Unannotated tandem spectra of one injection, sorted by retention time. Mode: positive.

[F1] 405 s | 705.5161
{"m_z": [80.948, 82.944, 190.022, 190.903, 247.245, 249.908, 285.822, 294.239, 298.085, 317.213, 322.992, 328.081, 334.207, 347.178, 369.189, 384.135, 393.063, 401.268, 418.779, 439.197, 573.357, 607.386, 615.312, 615.501, 647.500, 647.562, 648.586, 661.432, 663.451, 663.806, 668.054, 672.446, 702.212, 703.461, 703.611, 705.517], "relInt": [100, 44, 9, 10, 17, 9, 10, 10, 9, 10, 9, 13, 10, 11, 9, 12, 9, 11, 8, 11, 8, 10, 9, 11, 12, 50, 10, 11, 14, 9, 12, 8, 9, 16, 13, 44]}

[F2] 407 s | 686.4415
{"m_z": [165.160, 190.903, 201.165, 225.114, 226.951, 260.141, 272.195, 307.692, 343.778, 344.765, 346.000, 352.804, 445.244, 451.859, 482.672, 504.376, 511.159, 616.401, 619.064, 628.516, 645.483, 683.526, 683.608, 683.964, 684.208, 684.634, 686.440], "relInt": [6, 12, 7, 9, 4, 5, 10, 6, 5, 4, 6, 6, 7, 4, 6, 4, 4, 4, 5, 5, 4, 5, 4, 4, 10, 6, 100]}

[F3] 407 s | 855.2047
{"m_z": [149.044, 187.993, 189.100, 223.070, 226.952, 242.938, 268.006, 281.059, 285.013, 299.060, 300.061, 307.899, 322.324, 352.918, 355.073, 356.069, 357.075, 359.082, 371.101, 372.105, 373.099, 374.092, 375.085, 403.948, 429.090, 431.083, 431.132, 445.098, 447.115, 522.143, 579.144, 628.750, 648.562, 688.572, 852.250, 855.202], "relInt": [11, 8, 8, 12, 14, 9, 9, 11, 13, 11, 8, 8, 9, 8, 67, 21, 19, 13, 37, 26, 28, 11, 8, 8, 11, 18, 10, 9, 14, 11, 11, 10, 18, 9, 9, 100]}

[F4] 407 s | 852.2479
{"m_z": [90.978, 163.916, 190.913, 221.088, 225.044, 242.860, 285.008, 297.080, 299.062, 300.081, 303.011, 341.018, 342.007, 355.073, 355.268, 356.069, 357.070, 359.035, 371.104, 372.105, 373.096, 377.086, 418.059, 419.988, 429.090, 430.088, 431.088, 445.114, 446.132, 447.118, 579.116, 648.536, 687.587, 803.163, 818.198, 840.496], "relInt": [11, 13, 16, 13, 14, 9, 14, 15, 25, 17, 10, 11, 20, 100, 12, 17, 55, 10, 68, 32, 28, 13, 10, 11, 9, 26, 27, 47, 16, 16, 11, 15, 11, 9, 12, 11]}

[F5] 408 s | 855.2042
{"m_z": [149.046, 184.888, 240.102, 281.049, 282.056, 289.129, 297.085, 299.070, 300.061, 333.834, 355.077, 356.065, 356.405, 357.070, 359.021, 371.098, 372.103, 373.101, 430.091, 431.103, 445.107, 446.123, 447.128, 521.136, 539.149, 648.556, 654.912, 677.012, 687.555, 688.565, 692.767, 817.078, 852.236, 852.782, 853.242, 855.203], "relInt": [7, 6, 5, 7, 9, 6, 8, 7, 12, 5, 20, 10, 7, 17, 5, 10, 13, 12, 10, 11, 9, 13, 12, 5, 5, 5, 5, 5, 6, 8, 5, 5, 6, 6, 6, 100]}

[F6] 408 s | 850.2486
{"m_z": [149.048, 223.066, 224.065, 226.952, 241.070, 265.018, 266.998, 268.846, 268.995, 281.053, 297.083, 299.065, 343.027, 344.971, 355.068, 356.069, 357.079, 359.031, 360.029, 371.104, 372.101, 373.099, 429.094, 430.088, 431.081, 445.128, 446.125, 472.819, 520.127, 546.611, 577.124, 619.317, 647.569, 687.567, 729.589, 850.249], "relInt": [25, 18, 16, 17, 10, 12, 21, 11, 11, 14, 13, 50, 17, 10, 62, 48, 16, 31, 11, 100, 35, 32, 29, 11, 13, 21, 25, 9, 10, 9, 11, 9, 36, 13, 9, 10]}

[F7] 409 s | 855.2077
{"m_z": [139.037, 184.889, 190.909, 223.073, 231.969, 244.070, 299.062, 299.144, 301.093, 324.789, 341.030, 343.174, 355.072, 356.082, 357.075, 358.059, 360.039, 370.767, 371.107, 372.102, 373.102, 381.300, 430.087, 432.088, 438.936, 445.122, 447.128, 448.127, 520.742, 647.555, 688.576, 817.210, 820.481, 852.249, 853.639, 855.212], "relInt": [4, 10, 8, 6, 4, 4, 10, 5, 4, 4, 5, 9, 20, 6, 5, 4, 5, 4, 13, 8, 22, 4, 7, 6, 5, 9, 6, 4, 4, 7, 8, 6, 4, 5, 4, 100]}

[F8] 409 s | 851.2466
{"m_z": [148.936, 223.066, 224.063, 226.952, 241.077, 279.875, 285.015, 299.064, 314.360, 341.021, 342.021, 342.791, 350.790, 355.064, 356.073, 358.067, 371.104, 386.019, 417.038, 429.093, 430.084, 432.097, 440.012, 445.118, 445.172, 491.043, 494.726, 503.840, 504.147, 524.999, 579.436, 594.144, 648.563, 684.360, 687.573, 688.577], "relInt": [14, 25, 14, 15, 13, 13, 35, 59, 14, 15, 15, 23, 13, 93, 22, 23, 100, 15, 20, 40, 23, 14, 18, 32, 13, 15, 15, 15, 19, 15, 16, 16, 16, 14, 13, 15]}

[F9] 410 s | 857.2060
{"m_z": [190.903, 206.894, 216.927, 247.169, 260.818, 280.931, 349.833, 353.267, 355.053, 356.075, 357.067, 374.099, 384.768, 402.982, 435.031, 447.131, 454.910, 458.760, 466.707, 518.975, 519.273, 554.104, 591.687, 597.813, 605.758, 614.653, 617.746, 687.575, 699.403, 735.838, 751.548, 768.930, 798.681, 853.230, 855.198, 857.201], "relInt": [24, 9, 6, 6, 6, 7, 6, 7, 7, 6, 8, 7, 6, 8, 11, 11, 7, 6, 7, 7, 9, 8, 6, 8, 9, 7, 8, 24, 11, 7, 7, 11, 7, 8, 100, 48]}

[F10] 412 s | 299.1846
{"m_z": [124.086, 209.043, 299.186], "relInt": [11, 9, 100]}

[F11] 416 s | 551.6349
{"m_z": [90.978, 175.019, 190.905, 222.839, 224.136, 240.858, 242.846, 243.028, 298.347, 344.947, 383.903, 386.850, 391.271, 427.811, 446.720, 549.356, 551.638], "relInt": [12, 6, 7, 5, 9, 11, 10, 9, 7, 7, 11, 9, 10, 9, 13, 12, 100]}

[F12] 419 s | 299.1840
{"m_z": [160.909, 184.842, 199.150, 254.149, 256.919, 282.278, 283.291, 299.185], "relInt": [11, 5, 9, 12, 5, 9, 12, 100]}

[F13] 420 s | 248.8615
{"m_z": [80.952, 124.087, 125.085, 148.090, 149.094, 165.113, 206.156, 213.136, 227.953], "relInt": [10, 100, 19, 8, 8, 8, 9, 10, 5]}

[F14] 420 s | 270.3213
{"m_z": [80.946, 124.087, 144.943, 181.086, 222.913, 229.145, 237.188, 254.252, 270.317], "relInt": [11, 6, 5, 7, 5, 6, 5, 6, 100]}

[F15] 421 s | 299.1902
{"m_z": [89.062, 162.016, 232.118, 238.979, 253.181, 254.183, 255.137, 277.064], "relInt": [100, 52, 54, 50, 36, 44, 32, 40]}

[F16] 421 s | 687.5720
{"m_z": [96.090, 172.116, 190.902, 206.894, 208.889, 220.955, 223.064, 227.906, 233.205, 242.848, 244.851, 259.141, 273.142, 278.921, 291.834, 317.210, 319.225, 349.217, 354.897, 361.148, 369.353, 379.863, 398.849, 409.983, 431.119, 521.277, 545.014, 560.071, 618.739, 629.558, 641.672, 685.364, 685.429, 685.561, 685.622, 687.567], "relInt": [8, 4, 11, 9, 7, 7, 7, 4, 6, 8, 5, 5, 6, 6, 6, 4, 8, 5, 4, 5, 10, 6, 5, 8, 5, 7, 6, 5, 4, 5, 6, 5, 100, 8, 7, 34]}

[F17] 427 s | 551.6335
{"m_z": [90.977, 118.972, 157.976, 158.965, 180.876, 206.899, 208.892, 216.918, 218.921, 221.079, 226.964, 239.855, 259.258, 260.822, 264.090, 267.170, 268.223, 298.355, 300.801, 335.865, 344.789, 354.803, 367.029, 377.081, 381.348, 439.311, 443.268, 507.141, 521.403, 532.458, 549.297, 549.380, 551.636], "relInt": [7, 5, 5, 9, 8, 3, 6, 4, 5, 6, 9, 5, 6, 3, 6, 7, 5, 4, 4, 4, 6, 4, 6, 6, 11, 8, 5, 5, 4, 7, 4, 7, 100]}

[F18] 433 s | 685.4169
{"m_z": [129.943, 142.903, 162.909, 165.056, 168.816, 183.961, 190.909, 200.952, 206.897, 211.093, 216.921, 226.016, 240.907, 242.851, 258.810, 270.958, 272.859, 278.805, 288.835, 301.764, 318.989, 342.760, 368.905, 373.959, 384.049, 412.758, 412.843, 491.768, 497.206, 502.127, 516.102, 519.772, 570.388, 621.943, 651.206, 683.486], "relInt": [45, 41, 46, 41, 45, 66, 50, 71, 64, 61, 48, 46, 55, 79, 45, 41, 43, 45, 41, 39, 43, 46, 64, 66, 54, 57, 57, 66, 43, 100, 61, 43, 41, 48, 57, 54]}

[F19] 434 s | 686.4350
{"m_z": [129.990, 190.903, 197.025, 210.889, 218.876, 225.042, 242.825, 264.155, 265.131, 281.840, 294.953, 308.151, 319.221, 323.984, 344.837, 357.058, 362.757, 375.053, 379.952, 395.789, 441.340, 455.020, 474.800, 476.076, 491.043, 519.010, 583.160, 620.760, 637.918, 639.789, 644.945, 645.987, 648.988, 662.548, 683.412, 686.435], "relInt": [7, 7, 8, 9, 11, 7, 6, 9, 8, 8, 13, 10, 8, 7, 7, 7, 7, 7, 7, 9, 10, 15, 9, 10, 9, 9, 9, 8, 7, 11, 7, 8, 9, 7, 7, 100]}

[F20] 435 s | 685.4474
{"m_z": [80.950, 172.027, 185.883, 190.903, 216.922, 218.923, 222.984, 226.952, 238.911, 240.993, 264.848, 280.801, 287.082, 292.883, 298.862, 299.124, 313.945, 319.230, 320.266, 343.777, 369.223, 369.349, 373.070, 399.406, 490.770, 501.984, 515.013, 546.426, 560.533, 571.718, 613.497, 615.580, 618.792, 620.016, 620.100, 640.978], "relInt": [100, 37, 28, 36, 86, 34, 35, 40, 40, 29, 37, 24, 30, 31, 29, 52, 37, 39, 41, 34, 46, 27, 29, 24, 29, 33, 46, 28, 30, 49, 49, 23, 25, 41, 30, 33]}

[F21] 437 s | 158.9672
{"m_z": [83.982, 86.097, 90.977, 115.967, 116.973, 135.974, 149.946, 158.966], "relInt": [3, 5, 100, 6, 13, 4, 4, 4]}

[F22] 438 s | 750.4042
{"m_z": [107.946, 156.988, 161.133, 191.016, 198.860, 216.923, 226.948, 321.133, 342.861, 349.170, 366.763, 385.222, 401.195, 416.664, 417.831, 437.870, 475.948, 489.005, 489.193, 500.966, 515.004, 516.852, 553.939, 595.908, 653.310, 677.305, 690.619, 693.346, 694.356, 705.693, 709.377, 710.382, 711.379, 712.380, 712.518, 748.579], "relInt": [6, 6, 5, 5, 5, 8, 6, 5, 5, 4, 5, 5, 5, 5, 7, 4, 6, 5, 5, 5, 5, 8, 4, 4, 6, 5, 5, 11, 5, 5, 100, 54, 35, 28, 6, 5]}

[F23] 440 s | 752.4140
{"m_z": [147.118, 175.044, 184.888, 190.011, 216.926, 219.089, 241.043, 246.871, 253.069, 266.845, 269.057, 316.061, 317.066, 331.148, 409.115, 447.160, 450.683, 452.835, 462.854, 471.150, 487.177, 524.855, 559.172, 583.905, 596.741, 678.338, 693.355, 694.355, 695.356, 696.348, 709.309, 709.384, 710.384, 711.381, 712.391, 713.378], "relInt": [7, 12, 4, 4, 8, 5, 6, 4, 6, 4, 4, 4, 6, 5, 5, 6, 6, 4, 6, 8, 9, 5, 5, 4, 4, 6, 19, 6, 6, 9, 6, 100, 40, 52, 12, 8]}

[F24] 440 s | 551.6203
{"m_z": [80.949, 166.172, 193.081, 216.925, 222.152, 271.095, 282.289, 290.094, 295.980, 298.354, 299.130, 310.808, 331.879, 355.250, 360.054, 362.858, 384.204, 397.038, 404.422, 423.167, 425.072, 484.773, 489.363, 505.983, 509.391, 510.143, 547.607, 549.288], "relInt": [100, 69, 45, 47, 41, 39, 50, 34, 55, 31, 58, 52, 47, 30, 75, 36, 45, 70, 34, 64, 42, 39, 39, 33, 63, 30, 30, 36]}

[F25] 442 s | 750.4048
{"m_z": [132.993, 158.949, 174.131, 175.033, 184.122, 203.060, 216.925, 219.095, 242.906, 248.863, 267.065, 325.165, 369.210, 387.211, 414.867, 416.702, 437.838, 447.178, 518.852, 599.374, 631.419, 655.306, 693.349, 695.355, 696.346, 697.357, 700.739, 709.383, 710.328, 710.383, 710.461, 711.383, 711.793, 712.376, 712.420, 728.974], "relInt": [4, 3, 3, 6, 3, 3, 5, 4, 3, 3, 3, 4, 3, 3, 4, 3, 3, 4, 3, 3, 4, 4, 15, 8, 5, 3, 5, 100, 4, 49, 3, 42, 4, 11, 4, 4]}

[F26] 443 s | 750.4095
{"m_z": [158.962, 191.143, 202.901, 226.953, 232.118, 251.140, 255.034, 271.080, 280.895, 299.032, 301.017, 325.954, 331.149, 345.008, 352.891, 353.060, 420.894, 473.162, 491.213, 510.289, 510.860, 524.998, 628.776, 637.264, 650.952, 693.344, 694.356, 695.348, 696.333, 709.377, 710.241, 710.381, 711.381, 712.189, 712.379, 713.392], "relInt": [5, 3, 3, 4, 3, 3, 3, 3, 4, 3, 6, 3, 3, 4, 3, 3, 3, 3, 4, 3, 3, 3, 3, 3, 3, 15, 7, 8, 5, 100, 3, 49, 53, 4, 22, 3]}

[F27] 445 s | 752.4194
{"m_z": [94.065, 200.860, 226.955, 255.120, 270.865, 271.087, 278.056, 285.020, 313.800, 323.267, 331.149, 332.150, 393.160, 404.744, 447.150, 489.197, 498.406, 514.660, 517.730, 606.236, 614.726, 639.260, 670.355, 679.299, 693.354, 693.444, 694.349, 694.659, 695.334, 696.344, 709.382, 710.384, 711.382, 711.448, 712.380, 713.385], "relInt": [8, 5, 6, 5, 6, 8, 7, 7, 9, 7, 14, 6, 9, 7, 6, 7, 8, 7, 6, 7, 6, 7, 7, 6, 18, 6, 6, 7, 10, 10, 100, 54, 78, 7, 21, 10]}

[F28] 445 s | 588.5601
{"m_z": [80.950, 90.983, 117.953, 158.963, 172.979, 184.886, 189.106, 216.920, 218.921, 226.930, 247.861, 248.058, 252.875, 263.865, 264.080, 320.879, 321.864, 352.898, 358.148, 384.863, 391.903, 398.786, 399.846, 422.811, 461.827, 464.167, 465.960, 509.341, 518.972, 559.446, 575.322, 585.329, 585.450, 586.467, 586.522, 588.559], "relInt": [66, 42, 48, 58, 49, 31, 63, 100, 58, 31, 43, 34, 34, 39, 37, 54, 51, 43, 48, 42, 43, 40, 36, 55, 31, 42, 63, 49, 51, 37, 45, 37, 36, 43, 64, 100]}

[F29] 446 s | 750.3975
{"m_z": [165.093, 184.072, 216.928, 219.091, 225.172, 226.964, 247.171, 296.916, 299.030, 309.913, 331.146, 332.932, 334.119, 352.895, 410.857, 432.127, 472.151, 481.762, 488.181, 540.705, 613.391, 633.870, 637.317, 653.317, 681.581, 690.937, 693.352, 695.360, 696.350, 697.345, 708.562, 709.375, 710.385, 711.380, 712.382, 713.393], "relInt": [6, 5, 7, 5, 5, 6, 5, 4, 4, 4, 5, 5, 4, 9, 5, 5, 5, 5, 5, 4, 4, 4, 6, 9, 5, 5, 16, 9, 6, 4, 4, 100, 59, 35, 32, 4]}

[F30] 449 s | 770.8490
{"m_z": [90.978, 146.981, 158.039, 158.962, 183.012, 184.085, 184.884, 185.992, 218.922, 226.952, 261.154, 292.937, 296.889, 308.869, 310.302, 362.885, 362.928, 364.928, 387.979, 391.906, 394.897, 428.886, 430.916, 434.878, 436.818, 460.819, 473.911, 498.899, 507.041, 538.935, 566.882, 634.873, 648.553, 702.882, 703.611, 767.594], "relInt": [21, 6, 10, 28, 7, 15, 6, 6, 6, 100, 9, 7, 12, 9, 10, 7, 21, 5, 7, 10, 7, 7, 31, 8, 9, 7, 8, 28, 8, 8, 7, 7, 6, 9, 10, 8]}

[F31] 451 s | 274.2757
{"m_z": [88.077, 128.049, 193.975, 203.862, 204.023, 209.880, 215.051, 230.249, 245.937, 251.895, 254.853, 255.250, 255.908, 256.267, 265.138, 268.915, 270.903, 274.278], "relInt": [18, 9, 6, 4, 3, 6, 6, 5, 7, 4, 5, 4, 7, 13, 4, 10, 4, 100]}

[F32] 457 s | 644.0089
{"m_z": [132.105, 193.946, 292.847, 292.878, 295.872, 306.904, 390.722, 397.883, 463.065, 519.601, 527.726, 541.743, 567.026, 571.645, 572.012, 576.900, 618.451, 621.794, 634.584, 639.068, 644.011], "relInt": [10, 9, 10, 8, 8, 9, 5, 10, 11, 5, 11, 12, 7, 7, 12, 9, 10, 5, 9, 9, 100]}

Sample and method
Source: Homo sapiens
MS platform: maXis
Preparation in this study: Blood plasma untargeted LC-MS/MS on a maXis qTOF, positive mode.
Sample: time: 240 min after dosing; material: blood plasma; clinical group: after antibiotics; method: LC-MS/MS positive mode maXis; treatment: probe drugs (omeprazole, dextromethorphan, caffeine, midazolam)
Project: INN - Drug Metabolism Blood
Tags: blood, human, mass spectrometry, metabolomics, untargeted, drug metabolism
